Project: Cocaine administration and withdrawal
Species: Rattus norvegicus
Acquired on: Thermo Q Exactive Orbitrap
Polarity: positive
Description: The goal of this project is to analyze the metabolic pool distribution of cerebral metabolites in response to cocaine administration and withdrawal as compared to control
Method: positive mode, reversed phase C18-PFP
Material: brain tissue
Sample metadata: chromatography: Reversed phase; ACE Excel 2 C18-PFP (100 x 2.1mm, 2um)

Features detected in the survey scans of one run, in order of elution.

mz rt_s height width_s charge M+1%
154.8 31 1.1e5 4 - -
308.3 32 8.3e4 4 1 22
132.3 32 4.2e4 4 - -
255.1 33 4.8e4 4 - -
348.6 33 3.4e4 4 - -
473.3 33 5.0e4 3 - -
230.9 33 4.7e4 3 - -
415.9 33 4.1e4 3 - -
260.9 33 3.8e4 2 - -
423.6 33 3.2e4 4 - -
438.6 33 4.4e4 2 - -
399.7 33 4.1e4 2 - -
424.9 33 3.8e4 3 - -
531.2 33 3.6e4 3 - -
317.8 33 3.2e4 4 - -
374.7 33 3.2e4 3 - -
643.9 33 3.2e4 2 - -
464.9 33 3.0e4 3 - -
262.7 34 7.3e4 3 - -
416.8 34 6.0e4 3 - -
584.9 34 5.7e4 2 - -
403.7 34 4.0e4 3 - -
433.6 34 4.0e4 3 - -
434.6 34 3.9e4 3 - -
486.8 34 3.9e4 3 - -
459.6 34 3.6e4 3 - -
479.7 34 3.6e4 2 - -
204.2 34 3.5e4 5 - -
318.7 34 3.5e4 4 - -
450.0 34 3.3e4 3 - -
680.1 34 3.3e4 4 - -
543.6 34 3.1e4 3 - -
194.8 34 9.3e4 3 - -
247.9 34 8.1e4 3 - -
402.4 34 7.8e4 4 - -
161.1 34 7.1e4 4 - -
112.2 34 5.9e4 3 - -
676.3 34 4.4e4 6 1 29
86.3 34 4.3e4 4 - -
516.6 34 4.3e4 4 - -
608.1 34 4.0e4 2 - -
417.7 34 3.9e4 3 - -
609.5 34 3.7e4 7 - -
558.0 34 3.6e4 4 - -
485.8 34 3.6e4 3 - -
544.8 34 3.5e4 4 - -
587.3 34 3.5e4 2 - -
558.9 34 3.0e4 5 - -
400.4 35 1.1e5 4 - -
248.9 35 1.0e5 4 - -
305.8 35 5.7e4 4 - -
260.8 35 5.6e4 2 - -
306.6 35 5.3e4 3 - -
254.4 35 5.1e4 4 - -
286.8 35 4.8e4 3 - -
601.0 35 4.5e4 3 - -
537.0 35 4.5e4 6 - -
249.9 35 4.1e4 4 - -
472.8 35 3.9e4 4 - -
465.5 35 3.7e4 3 - -
452.7 35 3.7e4 5 - -
431.0 35 3.5e4 4 - -
288.9 35 3.4e4 3 - -
262.0 35 3.3e4 4 - -
263.8 35 3.2e4 3 - -
699.9 35 3.1e4 2 - -
265.2 35 1.4e5 3 - -
184.2 35 5.8e4 4 - -
472.0 35 4.5e4 4 - -
527.8 35 4.3e4 2 - -
445.0 35 3.6e4 5 - -
586.1 35 3.0e4 6 - -
215.1 35 6.2e4 3 - -
444.0 35 3.7e4 3 - -
183.2 36 7.6e4 4 - -
388.9 36 5.3e4 2 - -
224.2 36 4.6e4 2 - -
556.7 36 4.1e4 6 - -
497.7 36 3.6e4 6 - -
320.8 36 3.3e4 3 - -
173.1 36 3.0e4 4 - -
171.0 36 7.8e4 5 - -
456.8 36 4.0e4 3 - -
608.8 36 3.9e4 2 - -
540.9 36 3.1e4 3 - -
159.1 37 8.0e4 3 - -
977.7 37 4.1e4 2 - -
544.4 37 4.0e4 4 - -
512.8 37 3.7e4 5 - -
657.1 37 3.7e4 4 - -
578.8 37 1.4e5 3 - -
109.0 37 7.8e4 3 - -
594.7 37 7.7e4 4 - -
603.6 37 7.1e4 3 - -
951.5 37 4.7e4 4 - -
682.6 37 4.6e4 5 - -
639.3 37 4.3e4 3 - -
816.4 37 4.0e4 4 - -
933.2 37 3.5e4 4 - -
764.7 37 3.5e4 3 - -
80.2 37 3.2e4 3 - -
911.0 37 3.1e4 3 - -
667.7 37 3.1e4 2 - -
412.9 37 3.0e4 6 - -
426.7 37 1.4e5 2 - -
358.9 37 1.4e5 3 - -
243.0 37 1.3e5 3 - -
478.7 37 1.2e5 2 - -
662.6 37 1.1e5 2 1 41
562.7 37 9.9e4 2 - -
546.7 37 9.7e4 3 1 41
730.5 37 9.3e4 3 - -
442.8 37 8.9e4 2 - -
168.3 37 8.9e4 3 - -
698.6 37 7.3e4 2 - -
782.5 37 6.9e4 3 1 76
374.8 37 6.8e4 2 - -
344.8 37 6.8e4 2 - -
596.7 37 6.6e4 2 - -
394.7 37 6.6e4 3 - -
671.7 37 6.6e4 3 - -
664.5 37 6.5e4 4 - -
746.5 37 6.1e4 4 - -
850.7 37 6.0e4 3 - -
542.6 37 5.3e4 3 - -
918.6 37 5.1e4 2 - -
882.6 37 5.0e4 2 - -
580.1 37 4.9e4 2 - -
428.7 37 4.7e4 2 - -
784.4 37 4.3e4 7 - -
748.6 37 4.3e4 2 - -
995.0 37 4.3e4 3 - -
605.8 37 3.8e4 3 - -
707.6 37 3.7e4 4 - -
880.5 37 3.7e4 2 - -
688.0 37 3.6e4 2 - -
945.8 37 3.4e4 4 - -
612.9 37 3.4e4 4 - -
545.7 37 3.3e4 2 - -
562.0 37 3.1e4 2 - -
554.1 37 3.0e4 7 - -
510.7 38 1.2e5 2 1 37
646.6 38 1.1e5 3 1 49
714.6 38 8.3e4 3 1 47
678.6 38 8.2e4 2 - -
587.8 38 8.0e4 2 1 33
571.7 38 7.4e4 3 - -
519.7 38 7.4e4 3 - -
526.7 38 7.2e4 2 - -
535.8 38 6.3e4 4 - -
632.7 38 6.1e4 4 - -
435.9 38 6.1e4 3 - -
200.2 38 5.9e4 3 - -
614.8 38 5.9e4 3 - -
451.8 38 5.8e4 3 - -
630.0 38 5.8e4 3 - -
480.8 38 5.7e4 2 - -
672.8 38 5.7e4 4 1 53
462.9 38 5.6e4 4 - -
530.8 38 5.5e4 3 - -
648.7 38 5.5e4 4 - -
905.0 38 5.4e4 2 1 85
655.8 38 5.3e4 5 - -
747.6 38 5.3e4 4 - -
598.8 38 5.3e4 3 - -
528.8 38 5.2e4 3 - -
595.6 38 5.0e4 4 - -
765.6 38 5.0e4 2 - -
610.7 38 4.7e4 5 - -
749.9 38 4.5e4 3 - -
85.1 38 4.5e4 3 - -
725.7 38 4.3e4 4 - -
785.1 38 4.2e4 4 - -
761.5 38 4.1e4 2 - -
938.3 38 3.8e4 2 - -
570.5 38 3.7e4 5 - -
587.0 38 3.6e4 6 - -
750.7 38 3.5e4 2 1 73
444.8 38 3.5e4 5 - -
360.8 38 3.4e4 2 - -
774.9 38 3.4e4 4 - -
529.9 38 3.3e4 3 - -
232.1 38 1.2e5 2 - -
189.2 38 9.8e4 5 - -
766.5 38 8.0e4 3 1 46
578.1 38 7.7e4 2 - -
679.7 38 7.6e4 2 - -
619.8 38 7.0e4 3 - -
878.7 38 6.4e4 4 - -
716.7 38 6.4e4 3 1 56
939.1 38 6.4e4 3 1 81
594.1 38 6.2e4 4 - -
937.0 38 6.1e4 3 - -
661.8 38 6.0e4 3 - -
527.9 38 5.9e4 2 - -
218.0 38 5.8e4 2 - -
807.8 38 5.8e4 3 1 64
645.9 38 5.6e4 4 - -
704.9 38 5.5e4 3 - -
384.0 38 5.4e4 3 - -
582.2 38 5.3e4 2 - -
828.6 38 5.3e4 5 - -
834.8 38 5.3e4 5 - -
899.6 38 5.2e4 3 - -
284.0 38 5.2e4 3 - -
696.1 38 5.0e4 2 - -
882.0 38 4.9e4 3 - -
926.9 38 4.9e4 3 - -
929.9 38 4.7e4 3 - -
555.8 38 4.7e4 4 - -
862.4 38 4.6e4 2 1 83
548.9 38 4.6e4 3 - -
943.7 38 4.5e4 3 - -
525.5 38 4.5e4 3 - -
573.3 38 4.4e4 3 - -
671.0 38 4.4e4 5 - -
553.1 38 4.3e4 3 - -
800.5 38 4.2e4 4 - -
892.4 38 4.2e4 3 - -
446.7 38 4.2e4 2 - -
614.0 38 4.2e4 3 - -
890.9 38 4.1e4 4 1 89
824.6 38 4.0e4 6 - -
196.1 38 4.0e4 2 - -
903.3 38 3.9e4 3 - -
674.4 38 3.8e4 4 - -
982.2 38 3.7e4 3 - -
666.7 38 3.7e4 4 - -
726.8 38 3.7e4 7 - -
642.8 38 3.6e4 3 - -
809.5 38 3.6e4 3 - -
806.7 38 3.6e4 3 - -
600.0 38 3.5e4 4 - -
984.8 38 3.5e4 3 - -
873.8 38 3.4e4 4 - -
572.2 38 3.3e4 8 - -
611.9 38 3.1e4 3 - -
654.8 38 3.1e4 4 - -
280.9 38 1.3e5 2 - -
813.7 38 1.3e5 3 1 51
180.1 38 1.2e5 1 - -
296.9 38 1.2e5 2 - -
787.7 38 9.7e4 2 - -
735.2 38 9.2e4 3 1 50
835.2 38 9.1e4 1 1 52
815.4 38 9.0e4 2 - -
636.8 38 8.9e4 1 - -
898.0 38 8.9e4 3 - -
739.8 38 8.7e4 1 - -
941.8 38 8.7e4 3 - -
866.2 38 8.6e4 3 1 78
940.9 38 8.5e4 4 - -
833.0 38 8.4e4 2 1 66
828.2 38 8.3e4 3 - -
615.9 38 7.8e4 3 - -
910.5 38 7.4e4 3 1 58
551.8 38 7.3e4 3 - -
803.4 38 7.2e4 2 1 59
838.1 38 7.2e4 2 1 79
936.5 38 7.2e4 3 - -
956.4 38 7.2e4 3 1 76
831.7 38 7.2e4 2 - -
984.4 38 7.2e4 3 1 77
723.6 38 7.1e4 2 - -
966.3 38 7.0e4 1 - -
790.6 38 6.9e4 4 - -
908.9 38 6.9e4 3 - -
871.5 38 6.9e4 2 - -
488.9 38 6.9e4 3 - -
874.4 38 6.8e4 3 1 76
854.9 38 6.8e4 2 - -
883.0 38 6.7e4 2 1 89
888.6 38 6.7e4 4 - -
677.7 38 6.6e4 2 - -
845.8 38 6.6e4 4 - -
675.1 38 6.6e4 3 - -
824.1 38 6.5e4 3 1 64
972.2 38 6.4e4 3 1 76
965.2 38 6.4e4 3 - -
811.3 38 6.3e4 2 - -
960.6 38 6.2e4 2 - -
731.8 38 6.2e4 2 1 72
873.3 38 6.1e4 3 - -
860.0 38 6.1e4 4 1 53
743.8 38 6.1e4 4 - -
717.9 38 6.0e4 4 - -
687.0 38 6.0e4 3 - -
969.5 38 6.0e4 3 - -
975.3 38 5.9e4 3 1 79
620.8 38 5.9e4 4 - -
897.0 38 5.9e4 3 - -
567.7 38 5.8e4 2 - -
501.2 38 5.8e4 2 - -
857.1 38 5.7e4 2 - -
858.7 38 5.7e4 3 - -
525.9 38 5.7e4 4 - -
684.0 38 5.7e4 3 - -
776.9 38 5.7e4 3 1 80
631.4 38 5.7e4 2 - -
853.8 38 5.7e4 4 - -
625.7 38 5.6e4 2 - -
752.0 38 5.6e4 3 - -
712.7 38 5.4e4 4 - -
780.7 38 5.4e4 4 - -
729.7 38 5.4e4 3 - -
986.1 38 5.4e4 2 - -
879.2 38 5.4e4 3 - -
453.8 38 5.4e4 4 - -
695.2 38 5.3e4 3 - -
533.0 38 5.3e4 2 - -
821.2 38 5.3e4 3 - -
673.6 38 5.3e4 3 - -
922.6 38 5.3e4 3 1 87
694.2 38 5.3e4 4 - -
745.0 38 5.2e4 4 - -
690.4 38 5.2e4 4 - -
651.5 38 5.1e4 2 - -
996.2 38 5.0e4 3 1 79
755.5 38 5.0e4 3 1 69
914.6 38 5.0e4 3 - -
948.0 38 5.0e4 5 - -
904.1 38 4.9e4 3 - -
534.9 38 4.9e4 3 - -
473.9 38 4.9e4 2 - -
639.9 38 4.9e4 4 - -
539.0 38 4.9e4 3 - -
715.3 38 4.8e4 2 - -
582.9 38 4.7e4 3 - -
483.9 38 4.7e4 2 - -
661.4 38 4.7e4 3 - -
932.1 38 4.7e4 3 - -
948.5 38 4.6e4 3 - -
602.0 38 4.6e4 3 - -
549.9 38 4.5e4 3 - -
581.7 38 4.5e4 2 - -
805.3 38 4.5e4 2 - -
720.7 38 4.4e4 4 - -
597.9 38 4.4e4 6 - -
934.6 38 4.4e4 3 - -
734.1 38 4.4e4 4 - -
728.6 38 4.3e4 3 - -
649.7 38 4.3e4 3 - -
778.8 38 4.2e4 4 - -
559.8 38 4.2e4 3 - -
932.8 38 4.2e4 4 1 90
706.0 38 4.2e4 3 - -
786.2 38 4.2e4 3 - -
607.1 38 4.1e4 3 - -
818.5 38 4.1e4 4 - -
989.0 38 4.0e4 3 - -
841.5 38 4.0e4 4 - -
537.9 38 4.0e4 3 - -
758.8 38 4.0e4 4 - -
757.7 38 3.9e4 4 - -
825.7 38 3.9e4 5 - -
771.7 38 3.8e4 4 - -
629.4 38 3.8e4 3 - -
992.5 38 3.7e4 4 - -
580.9 38 3.7e4 6 - -
504.6 38 3.7e4 6 - -
652.6 38 3.7e4 3 - -
555.1 38 3.6e4 4 - -
590.5 38 3.5e4 3 - -
487.9 38 3.4e4 3 - -
844.7 38 3.4e4 3 - -
689.4 38 3.4e4 2 - -
459.8 38 3.4e4 3 - -
658.4 38 3.4e4 6 - -
399.9 38 3.3e4 3 - -
727.6 38 3.2e4 3 - -
610.0 38 3.1e4 3 - -
524.8 38 3.1e4 9 - -
128.2 39 1.5e5 1 - -
246.3 39 1.2e5 1 - -
114.2 39 1.2e5 1 - -
123.8 39 1.1e5 1 - -
753.1 39 9.5e4 2 1 55
978.8 39 8.6e4 2 1 53
897.7 39 8.1e4 3 - -
965.6 39 7.5e4 3 - -
993.2 39 7.3e4 3 1 57
315.9 39 7.1e4 3 - -
971.7 39 7.1e4 2 1 55
970.6 39 7.1e4 3 - -
977.3 39 6.7e4 3 - -
830.4 39 6.6e4 3 - -
227.2 39 6.5e4 3 - -
917.8 39 6.5e4 3 - -
821.8 39 6.4e4 3 - -
919.9 39 6.3e4 4 1 86
961.5 39 6.3e4 3 - -
963.5 39 6.3e4 3 - -
845.4 39 5.9e4 6 - -
959.4 39 5.9e4 2 - -
973.7 39 5.7e4 3 - -
869.6 39 5.7e4 3 1 83
886.5 39 5.5e4 4 - -
724.7 39 5.4e4 6 - -
745.6 39 5.4e4 4 - -
983.1 39 5.1e4 3 - -
